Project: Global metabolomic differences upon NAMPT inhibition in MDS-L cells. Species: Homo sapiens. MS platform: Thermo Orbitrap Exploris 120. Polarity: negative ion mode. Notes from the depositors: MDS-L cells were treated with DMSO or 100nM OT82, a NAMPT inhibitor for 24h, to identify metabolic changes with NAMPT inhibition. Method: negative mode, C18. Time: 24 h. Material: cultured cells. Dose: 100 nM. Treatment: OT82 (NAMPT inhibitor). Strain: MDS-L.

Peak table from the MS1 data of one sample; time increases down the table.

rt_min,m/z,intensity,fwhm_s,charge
1.78,385.150,4.0e4,3,-
1.78,207.066,3.3e4,1,-
1.79,275.150,2.2e5,2,-
1.79,356.103,1.8e5,1,-
1.79,573.177,1.8e5,1,1
1.79,285.182,1.6e5,2,-
1.79,271.166,1.5e5,2,-
1.79,342.088,1.1e5,1,-
1.79,225.161,8.1e4,1,-
1.79,261.138,7.8e4,1,-
1.79,427.197,7.5e4,2,-
1.79,882.619,6.7e4,2,-
1.79,441.213,4.4e4,2,-
1.79,411.203,4.4e4,2,-
1.79,251.969,4.1e4,1,-
1.79,425.181,3.7e4,2,-
1.79,163.953,3.2e4,16,-
1.79,100.934,2.9e4,2,-
1.79,283.155,1.1e5,6,-
1.79,211.097,8.2e4,7,-
1.79,131.035,6.9e4,22,-
1.79,931.597,5.6e4,1,-
1.79,231.160,5.5e4,3,-
1.79,281.139,5.0e4,2,-
1.79,369.192,4.8e4,4,-
1.79,413.218,4.4e4,4,-
1.79,439.197,3.9e4,2,-
1.79,311.127,3.8e4,2,-
1.79,203.129,3.7e4,2,-
1.79,195.066,3.2e4,2,-
1.80,257.139,3.2e5,2,1
1.80,236.096,2.9e5,1,-
1.80,269.140,1.4e5,4,-
1.80,218.986,1.4e5,1,-
1.80,234.064,1.1e5,1,-
1.80,285.171,9.1e4,4,-
1.80,122.025,8.3e4,61,-
1.80,347.135,7.6e4,7,-
1.80,262.976,6.7e4,2,-
1.80,277.123,6.4e4,1,-
